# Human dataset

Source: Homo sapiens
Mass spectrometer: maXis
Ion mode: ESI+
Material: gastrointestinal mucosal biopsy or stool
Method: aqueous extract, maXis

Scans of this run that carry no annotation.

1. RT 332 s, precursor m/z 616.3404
616.3391:100 614.6703:19 614.3372:26 613.9981:12 613.3356:7 573.2791:5 525.2845:6 427.2212:7 265.1674:7 254.1440:7 232.1276:5 210.1122:10 196.0801:6 188.1014:11 184.0558:7 178.1154:6 177.1132:14 175.0930:7 166.0901:17 144.0762:26 133.0862:21 129.1017:6 111.0401:6 102.0643:8

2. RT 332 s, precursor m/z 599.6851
523.2871:12 481.2699:9 464.6715:11 419.2145:18 309.1969:11 287.1466:10 265.1662:9 221.1378:40 216.0951:10 212.1322:12 199.1351:9 188.0992:12 177.1109:46 174.0683:10 168.1101:12 166.0915:35 159.0977:10 155.0979:12 144.0755:48 133.0857:100 129.1021:10 124.0804:14 111.0707:10 110.0695:14 102.0681:15

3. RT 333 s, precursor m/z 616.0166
614.3331:30 613.9955:30 613.3299:10 525.2916:11 523.2681:12 481.2612:16 463.2554:15 437.2314:15 393.2064:10 349.1805:12 287.1437:12 265.1636:10 221.1356:23 210.1156:15 199.0946:11 190.1146:10 188.1016:32 178.1137:16 177.1110:57 166.0906:32 155.0990:26 146.0947:12 144.0761:69 133.0858:100 129.1021:10 124.0785:12 102.0684:29

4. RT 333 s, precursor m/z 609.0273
569.3126:12 435.2258:12 243.1076:11 232.1270:11 221.1374:11 213.1544:11 210.1121:22 199.1174:11 199.0888:11 178.1132:12 177.1123:100 175.0938:12 174.0752:21 166.0898:30 159.1001:12 146.0953:16 144.0761:41 143.0733:11 140.0321:15 137.0607:17 134.0867:10 133.0854:95 131.0720:11 124.0792:65 113.0599:12 111.0688:15 110.0714:16 102.0676:58

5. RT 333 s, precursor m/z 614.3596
569.3176:15 525.2922:11 482.2603:10 481.2647:19 437.2324:13 420.2343:10 393.2061:11 232.1245:10 221.1366:24 210.1171:9 197.1265:10 188.1017:28 177.1132:54 168.1051:15 166.0874:41 155.0992:15 146.0933:19 144.0757:39 133.0852:100 131.0702:13 124.0831:33 120.0791:12 113.0604:10 102.0677:25

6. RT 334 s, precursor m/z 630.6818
630.6799:100 629.0150:18 628.6758:34 614.3243:5 614.0063:5 551.3092:5 479.2485:6 437.2357:6 321.1194:5 276.1492:5 232.1289:8 221.1369:9 210.1182:5 188.0998:15 178.1180:7 177.1116:19 175.0925:6 166.0901:11 159.0896:5 146.0955:7 144.0772:17 133.0848:35 131.0712:5 129.1030:6 102.0662:5

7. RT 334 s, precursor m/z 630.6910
630.6821:100 629.0094:18 628.6769:25 613.3325:8 551.2957:8 481.2456:6 375.1997:8 265.1689:7 262.1218:8 232.1252:8 221.1376:14 210.1169:12 205.0752:7 199.0965:7 188.1028:6 185.0887:6 178.1173:7 177.1109:50 168.1075:7 166.0908:34 155.0980:12 146.0943:16 144.0746:32 134.0913:6 133.0864:48 124.0803:17 110.0742:7 102.0672:13

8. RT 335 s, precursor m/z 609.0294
568.7801:9 568.2864:9 530.2162:9 449.2459:8 226.1129:8 221.1323:9 215.1072:8 210.1163:11 209.1445:9 190.1117:8 188.0993:11 187.1480:9 177.1095:41 175.0949:10 174.0673:12 166.0906:12 159.0926:9 157.1329:9 155.0964:9 146.0924:26 144.0742:11 139.0510:11 133.0853:100 131.0711:10 124.0774:20 120.0799:10 104.0575:8 102.0691:37

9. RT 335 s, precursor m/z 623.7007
622.0290:100 558.0149:5 541.0085:2 540.0043:14 477.9891:6 475.9935:3 457.9822:1 455.9864:4 415.9724:2 413.9777:2 393.9682:3 353.9555:1 351.9583:2 333.9454:1 331.9535:2 311.9425:1 289.9428:2 269.9370:1 177.1112:1 133.0853:2 102.0679:1

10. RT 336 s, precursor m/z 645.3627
645.3569:100 643.6881:19 643.3530:21 481.2557:7 463.2509:7 437.2338:7 435.2147:6 393.2097:6 391.1796:6 349.1884:15 240.1111:6 235.7876:6 232.1254:6 221.1369:14 210.1154:11 188.1032:17 177.1127:36 166.0903:23 155.0979:7 146.0951:7 144.0766:30 134.0865:9 133.0861:47 129.0987:6 124.0784:9 110.0711:10 102.0680:15

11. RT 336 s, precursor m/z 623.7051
622.0286:100 558.0156:5 541.0074:2 540.0044:14 478.9877:1 477.9885:5 475.9930:3 457.9789:2 455.9847:3 415.9723:2 413.9750:2 393.9699:3 353.9532:1 351.9581:1 331.9519:2 291.9395:1 290.9280:1 289.9427:1 269.9337:1 133.0855:1

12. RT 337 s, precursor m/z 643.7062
641.3331:12 614.3560:12 613.3329:18 602.0151:10 540.0246:10 481.2645:15 361.1949:12 252.1414:11 232.1304:13 221.1354:36 210.1143:11 196.0864:11 189.0437:11 188.1026:43 178.1173:19 177.1119:74 168.1051:13 166.0901:53 159.0948:10 155.0993:19 146.0924:40 144.0750:59 133.0868:100 131.0735:14 129.1004:11 124.0806:36 110.0709:18 102.0675:19

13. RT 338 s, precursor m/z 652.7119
601.3254:14 544.2587:20 393.1953:23 390.1855:16 362.1801:16 243.1320:21 232.1290:24 221.1378:33 212.1048:17 210.1165:22 195.0910:14 177.1112:100 174.0696:15 167.0893:16 166.0893:32 162.1059:19 156.0786:19 155.0954:33 146.0936:19 144.0757:50 136.0787:19 133.0857:95 131.0683:16 129.1037:36 127.0850:18 124.0825:17 110.0714:65 102.0689:76

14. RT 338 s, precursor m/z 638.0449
602.0219:16 595.8839:7 569.3275:8 523.2632:9 427.1467:7 399.0900:8 368.1579:7 337.1548:7 331.9541:9 243.1217:8 221.1361:8 218.0954:7 210.1141:8 188.0999:19 178.1116:11 177.1103:39 159.0483:7 155.0991:25 152.0568:17 146.0941:22 144.0746:21 133.0857:100 131.0701:10 124.0797:23 117.0899:7 113.0611:10 110.0714:8 102.0671:47

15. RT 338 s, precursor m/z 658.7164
611.3196:13 526.9858:14 458.2841:14 392.1942:13 305.1505:12 276.1492:17 265.1605:14 260.1031:19 251.1501:15 221.1399:27 203.0634:14 199.0959:15 188.1019:29 187.1427:23 178.1127:16 177.1115:73 175.0940:18 166.0891:38 146.0926:24 144.0761:100 134.0912:15 133.0858:92 129.1047:42 124.0810:25 123.0644:12 111.0742:12 110.0717:15 102.0673:19

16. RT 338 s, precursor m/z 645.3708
643.6873:56 643.3483:31 569.2992:22 429.2104:18 305.1511:18 287.1453:20 266.1204:18 254.1327:21 243.1196:18 221.1372:18 210.1180:17 199.1149:17 195.1117:22 188.1006:38 177.1102:77 168.1031:22 167.0971:26 166.0884:82 155.0825:17 144.0766:82 133.0864:100 129.1018:31 124.0820:29 120.0817:21 117.0922:20 113.0568:19 110.0716:35 102.0665:52

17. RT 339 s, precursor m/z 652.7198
641.2959:21 544.2713:15 349.1800:14 331.1680:16 321.1559:14 260.1069:14 221.1323:18 219.1283:17 218.0945:14 199.1220:14 195.0871:29 188.1017:27 177.1109:42 168.1026:16 166.0887:28 159.0991:16 155.0759:21 149.0710:17 146.0927:17 144.0763:27 134.0915:17 133.0852:100 129.1022:21 124.0810:39 110.0714:68 104.0525:14 102.0687:38 98.0631:15

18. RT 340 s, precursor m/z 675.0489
675.0391:100 673.3755:32 673.0416:19 672.6967:34 573.3169:14 569.3190:13 525.2723:13 463.2395:14 435.2194:12 331.1700:14 221.1419:31 210.1152:14 192.0986:17 188.1017:19 177.1115:80 175.0961:13 166.0893:45 161.1181:13 155.0948:13 146.0927:33 144.0773:43 138.0343:15 133.0861:76 129.1025:13 124.0808:50 110.0727:21 102.0690:24 89.0613:13

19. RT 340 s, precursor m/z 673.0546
658.3622:13 569.3109:10 525.2795:13 393.2017:12 376.1982:10 349.1904:10 303.1110:13 265.1610:15 254.1386:13 244.0891:10 232.1290:10 221.1363:14 210.1175:20 199.1248:12 188.0988:19 182.0578:10 177.1100:60 175.0936:11 168.1056:12 166.0880:24 155.0981:19 146.0928:17 144.0772:61 134.0872:12 133.0860:100 129.1017:16 124.0789:36 102.0675:20

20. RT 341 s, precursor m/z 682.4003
670.3655:10 623.0303:10 622.0257:53 508.2973:9 507.2728:13 336.0136:8 265.1610:10 231.1167:10 221.1368:17 210.1209:9 199.0984:11 188.0985:21 185.0480:10 178.1133:11 177.1114:64 175.0958:10 166.0903:11 159.1027:13 157.0860:11 155.0995:20 144.0752:21 133.0853:100 131.0674:9 129.1013:24 124.0803:24 120.0833:10 110.0725:11 102.0682:30

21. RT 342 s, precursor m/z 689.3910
689.3817:100 687.6994:12 687.3746:15 649.9831:19 639.9884:19 622.0314:29 602.0190:24 540.0014:19 260.1000:13 221.1376:21 214.1202:14 210.1111:14 209.0995:14 188.1023:19 186.1278:13 183.0541:14 177.1121:68 173.1268:18 168.1075:13 166.0880:25 161.1182:13 155.0991:17 146.0947:18 144.0771:52 133.0850:74 129.1013:25 124.0807:22 102.0663:14

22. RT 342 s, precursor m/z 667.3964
626.3203:23 622.0253:100 551.2979:17 384.1640:18 362.1719:20 249.1239:25 226.1548:18 223.1569:20 221.1376:25 203.0721:19 201.1078:18 199.1193:19 178.1204:20 178.0920:22 177.1124:49 167.0821:19 166.0883:46 155.0959:33 152.0517:19 146.0975:37 144.0772:59 133.0847:42 129.1015:32 127.0885:17 124.0802:32 120.0794:34 110.0697:32 102.0665:44

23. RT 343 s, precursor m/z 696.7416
654.3412:14 612.3242:11 534.3050:11 437.2372:11 284.1419:12 243.1234:11 233.0694:11 221.1392:13 217.1362:14 210.1153:17 199.1255:17 188.1002:26 186.1222:20 183.1093:14 177.1127:60 175.0920:11 166.0903:52 155.0966:23 152.0610:11 146.0921:19 144.0747:34 133.0856:100 129.1031:11 129.0660:12 124.0813:39 120.0818:14 117.0897:21 102.0677:45

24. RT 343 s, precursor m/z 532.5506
525.2886:18 481.2756:13 331.1734:13 321.1198:13 303.1313:15 262.1237:14 221.1376:29 210.1130:27 196.0893:15 189.0450:13 188.1051:14 178.1136:16 177.1120:78 174.0701:19 168.1066:27 166.0899:33 147.0336:20 146.0928:28 145.0168:23 144.0780:34 134.0916:24 133.0864:100 131.0598:20 124.0800:48 102.0677:37

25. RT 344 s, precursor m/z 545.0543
543.5488:18 543.2920:22 525.2791:22 481.2581:30 437.2404:18 393.2076:22 287.1409:20 240.1106:22 233.0686:25 218.1000:18 212.1272:18 210.1123:18 209.0155:19 196.0846:42 188.1005:46 177.1113:81 175.0864:19 174.0701:38 168.1073:21 166.0873:25 161.0591:20 155.0989:18 152.0575:18 144.0751:82 138.0338:22 133.0869:100 124.0803:22 102.0681:77

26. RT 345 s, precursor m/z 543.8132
542.0451:12 531.0299:13 525.2852:18 481.2610:14 437.2392:19 435.2043:12 393.2070:12 277.0995:14 271.1202:16 265.1617:14 221.1390:20 205.0677:12 196.0808:20 190.1198:12 188.1043:27 177.1121:65 175.0840:14 174.0708:13 166.0893:33 152.0589:14 146.0926:21 144.0750:39 134.0915:19 133.0856:100 131.0665:22 124.0792:36 102.0669:48

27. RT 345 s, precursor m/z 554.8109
554.8077:16 551.3023:20 525.2872:22 393.2166:26 262.1220:18 254.1399:19 233.0681:23 210.1170:21 196.0801:22 189.0407:16 188.1027:17 177.1124:91 174.0726:26 168.1098:19 166.0874:63 160.0428:20 152.0591:22 146.0939:16 144.0765:57 137.0645:17 133.0848:100 124.0802:23 102.0686:21

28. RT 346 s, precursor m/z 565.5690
565.5620:50 525.2849:25 277.0944:45 262.1233:34 251.0801:23 221.1413:30 218.0988:33 210.1122:30 199.0916:28 196.0856:39 188.1022:61 177.1112:90 174.0673:25 166.0878:93 161.0643:26 161.0458:32 152.0610:32 146.0901:27 145.0187:23 144.0760:100 139.0334:31 138.0327:29 137.0601:22 133.0870:74

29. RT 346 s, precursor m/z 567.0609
567.0623:100 565.5543:43 565.3065:67 295.1067:17 277.0922:29 262.1243:16 243.1223:17 240.1116:18 233.0680:19 210.1151:36 207.0528:15 189.0413:17 188.1003:27 177.1128:73 166.0905:35 160.0501:15 152.0583:14 144.0762:47 140.0295:19 139.0342:16 137.0525:20 133.0857:79 131.0601:14 129.1046:16 124.0812:18 102.0669:14

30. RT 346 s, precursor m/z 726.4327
724.3857:20 704.3912:28 569.2921:20 559.3129:26 341.1809:24 321.1551:20 284.1191:21 276.1526:23 270.1106:22 230.1425:26 221.1320:38 199.1280:23 196.0857:28 188.1044:25 177.1133:50 175.0834:21 168.1027:34 166.0912:29 146.0948:61 140.0832:22 133.0867:100 131.0654:20 129.1038:51 124.0803:37 120.0809:22 111.0718:37 110.0698:23 102.0672:30

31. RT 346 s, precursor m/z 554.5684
525.2933:9 481.2545:10 392.1865:10 331.1727:8 321.1155:10 284.1454:8 277.0992:8 233.0695:8 221.1354:12 218.0978:10 199.0930:10 190.1141:8 189.0455:9 188.1024:8 177.1113:56 174.0724:9 168.1052:11 166.0885:29 160.0413:8 155.0982:23 146.0935:28 146.0419:8 144.0763:12 137.0635:9 133.0861:100 131.0661:10 124.0804:36 102.0679:33

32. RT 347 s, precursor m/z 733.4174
622.0291:19 611.3217:16 551.2916:16 551.2513:19 507.2593:21 496.2239:24 447.0425:16 354.1684:16 349.1636:22 328.1548:16 298.1718:15 229.1199:20 227.1094:20 221.1300:23 188.1005:17 178.1154:20 177.1120:100 175.0972:21 166.0894:18 155.0839:17 146.0961:25 144.0763:48 137.0471:16 133.0853:74 131.0034:23 130.0491:20 129.1046:18 102.0679:22

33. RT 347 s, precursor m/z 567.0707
567.0624:27 565.5530:18 435.2224:12 393.2195:12 375.1938:15 305.1514:13 262.1227:13 233.0665:16 227.1076:12 221.1386:29 210.1161:13 196.0823:20 189.0418:19 188.1005:25 178.1139:18 177.1112:74 174.0716:24 168.1064:16 166.0897:34 161.0463:12 155.0992:25 152.0599:29 146.0926:23 144.0770:42 133.0862:100 131.0601:22 124.0796:34 102.0687:29

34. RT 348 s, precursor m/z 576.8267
576.8184:35 574.8174:14 565.8129:14 525.2903:15 463.2459:16 391.1960:13 287.1463:16 254.1400:15 240.1533:14 233.0677:19 232.1269:16 221.1353:20 210.1161:20 188.1028:18 177.1118:100 166.0891:36 161.0548:13 160.0435:13 152.0564:15 144.0763:75 133.0857:43 131.0588:20 124.0794:25 102.0676:34

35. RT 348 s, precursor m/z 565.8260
498.2520:8 437.2430:10 393.2069:9 375.1958:12 303.1090:8 233.0663:9 221.1388:18 199.1213:9 196.0851:8 191.1263:8 188.1014:9 178.1152:11 177.1108:57 175.0963:8 174.0715:14 168.1068:10 166.0894:18 155.0975:14 152.0602:9 146.0946:27 144.0770:20 139.0469:8 137.0623:11 133.0857:100 131.0598:20 124.0802:29 117.0915:12 102.0675:40

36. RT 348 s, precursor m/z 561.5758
526.3037:18 481.2537:21 393.1876:20 305.1609:42 277.0940:22 265.1581:25 221.1391:33 210.1117:19 190.1247:17 188.1080:20 178.1169:22 177.1109:56 174.0739:17 166.0880:65 155.0977:23 155.0763:17 152.0591:20 146.0944:42 144.0761:44 139.0323:21 137.0593:25 137.0559:20 136.0630:17 133.0858:100 131.0674:19 124.0795:36 110.0740:18 102.0671:65

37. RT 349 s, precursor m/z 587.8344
569.3091:21 558.0166:22 481.2613:19 437.2319:27 419.2216:24 221.1359:41 210.1150:29 204.0698:26 199.0918:19 196.0860:40 188.1027:54 177.1131:90 174.0725:23 168.1067:21 166.0889:42 152.0585:24 144.0759:59 139.0331:26 137.0620:19 136.0757:18 133.0859:100 131.0590:31 124.0802:38 102.0683:45

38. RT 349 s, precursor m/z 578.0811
576.5620:12 570.3091:9 569.3136:8 393.2137:13 347.1594:9 254.1403:11 222.1434:8 221.1384:12 218.0975:10 210.1137:12 204.0735:8 199.1228:12 196.0870:17 190.1155:11 188.1036:11 179.0920:8 177.1113:73 175.0965:8 174.0719:12 166.0901:18 155.0970:18 146.0911:14 144.0769:37 133.0862:100 131.0673:8 124.0798:25 115.0730:8 102.0686:47

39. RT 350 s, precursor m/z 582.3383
569.3082:11 567.0569:14 558.0015:16 525.2819:11 481.2587:10 437.2240:16 393.2046:19 375.2008:12 349.1829:14 284.1392:12 243.1197:10 233.0706:11 232.1265:12 221.1343:15 190.1178:14 188.1031:27 178.1151:16 177.1126:62 168.1069:16 166.0893:24 155.0950:14 146.0939:24 144.0757:28 139.0348:11 137.0617:14 133.0864:100 124.0813:25 102.0677:34

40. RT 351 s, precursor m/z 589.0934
587.5579:12 587.3196:17 558.0027:10 481.2663:12 349.1743:10 240.1044:11 233.0748:17 232.1238:8 221.1367:22 210.1145:14 188.1017:11 177.1109:63 175.0931:11 174.0697:9 166.0890:18 155.0988:17 152.0569:8 146.0925:31 144.0768:27 139.0304:15 134.0865:8 133.0848:100 131.0625:10 124.0809:55 113.0597:10 111.0387:8 110.0715:8 102.0685:68

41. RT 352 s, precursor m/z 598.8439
437.2275:8 419.2224:11 349.1761:8 305.1597:8 254.1390:9 233.0704:8 232.1296:9 221.1375:21 210.1162:10 207.7850:8 199.0922:9 195.1121:8 190.1162:8 188.1010:26 177.1113:57 174.0706:8 166.0894:16 160.0446:11 159.0994:9 155.0957:14 152.0607:12 146.0927:26 144.0772:43 134.0914:12 133.0864:100 124.0810:35 117.0907:12 102.0677:29

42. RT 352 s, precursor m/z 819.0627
756.8761:7 622.2961:8 521.7336:7 493.2569:8 465.2321:19 436.2265:23 409.2339:9 408.2339:17 365.1916:32 338.2000:16 337.1962:36 319.1706:22 318.1636:100 300.1530:17 283.1481:7 282.1437:23 266.1261:7 221.1127:33 209.1014:11 207.1110:10 203.1020:14 199.1070:50 185.0902:11 181.1038:7 171.1126:26 144.0763:9 120.0812:39 110.0719:23

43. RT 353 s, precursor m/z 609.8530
608.0896:7 604.3469:7 569.3123:12 437.2365:9 287.1382:7 277.0960:7 265.1665:7 254.1365:7 233.0683:12 221.1368:19 210.1142:9 196.0864:20 190.1149:9 188.1029:12 178.1126:7 177.1114:63 168.1053:9 166.0879:32 165.0881:7 155.0970:18 152.0553:7 146.0929:38 144.0753:19 137.0617:8 134.0886:13 133.0863:100 124.0809:41 102.0677:46

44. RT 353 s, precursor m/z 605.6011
578.2930:11 569.3079:17 525.2780:11 437.2371:12 393.2014:10 349.1802:16 221.1367:24 218.0992:25 210.1120:21 204.0716:10 199.0929:11 196.0825:15 188.1053:14 177.1128:80 175.0908:15 174.0738:11 168.1042:13 166.0876:47 155.1003:17 148.0367:11 146.0927:28 146.0673:19 144.0768:57 137.0627:15 134.0887:10 133.0850:100 124.0789:29 102.0666:39

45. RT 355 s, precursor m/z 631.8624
613.3406:10 569.3091:11 525.2879:13 481.2608:12 419.2249:9 393.2098:14 265.1552:10 233.0656:10 221.1390:12 210.1149:16 196.0842:9 190.1162:15 188.1015:35 177.1109:65 175.0893:9 174.0685:12 168.1050:11 166.0888:76 155.0970:23 152.0568:16 146.0931:28 144.0765:63 133.0857:100 131.0685:19 124.0807:30 117.0932:9 110.0724:10 102.0681:38

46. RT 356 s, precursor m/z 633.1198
631.5901:5 331.1764:5 265.1599:6 232.1311:7 221.1388:13 210.1170:6 199.1234:9 199.0955:7 190.1196:8 188.1013:15 177.1113:57 175.0966:7 174.0696:6 168.1059:8 166.0897:25 155.0981:23 149.0848:5 146.0928:30 144.0765:28 134.0887:5 133.0861:100 131.0662:8 124.0806:39 117.0916:5 115.0766:7 111.0698:7 102.0678:43 89.0600:5

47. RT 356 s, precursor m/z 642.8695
602.0231:9 569.3083:7 525.2880:7 481.2545:7 437.2307:10 232.1313:8 221.1376:29 219.1183:7 210.1151:19 196.0857:15 188.1010:25 177.1116:71 174.0730:8 168.1055:12 166.0893:32 155.0973:17 146.0941:25 144.0759:44 139.0495:7 134.0880:8 133.0860:100 131.0671:7 124.0806:24 117.0911:8 110.0732:8 102.0680:36

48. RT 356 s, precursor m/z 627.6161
625.0368:12 624.0208:10 569.3109:10 525.2916:10 393.2039:20 349.1709:10 347.1604:10 232.1295:10 221.1308:19 210.1146:16 191.7679:10 190.1194:10 188.1017:32 177.1125:55 175.0952:13 168.1073:19 166.0888:30 155.0994:40 146.0918:22 146.0707:11 144.0767:58 139.0546:12 134.0901:13 133.0867:100 131.0694:17 124.0809:38 110.0694:12 102.0667:29

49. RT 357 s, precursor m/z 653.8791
569.3125:6 525.2833:6 481.2579:6 375.2045:6 265.1598:9 233.0692:6 232.1270:7 221.1380:17 210.1147:11 199.1263:7 190.1186:6 188.1022:16 182.0550:6 178.1149:12 177.1120:70 175.0935:8 174.0721:8 168.1056:10 166.0894:36 155.0977:17 146.0935:26 144.0765:38 138.0321:6 133.0865:100 131.0616:6 124.0803:34 117.0911:8 102.0673:28

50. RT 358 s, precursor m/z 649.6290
613.3381:9 611.3138:7 525.2836:8 481.2654:10 437.2356:9 393.2072:7 375.1971:7 287.1464:8 254.1424:8 232.1245:9 221.1371:19 210.1138:9 196.0852:10 190.1217:8 188.1011:23 178.1143:12 177.1113:75 175.0935:11 168.1073:13 166.0901:32 155.0989:11 146.0929:21 144.0763:43 133.0856:100 124.0806:36 117.0922:10 110.0712:7 102.0681:29

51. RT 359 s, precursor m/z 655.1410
653.3641:8 481.2551:6 277.0963:6 254.1402:8 233.0695:5 232.1296:9 221.1375:13 219.1186:4 210.1138:7 199.1234:5 190.1157:5 188.1019:7 178.1197:5 177.1118:65 174.0710:5 168.1023:7 166.0900:22 155.0986:22 146.0924:33 144.0760:22 139.0487:6 134.0880:7 133.0862:100 131.0697:4 124.0812:52 117.0895:5 113.0589:4 102.0680:57
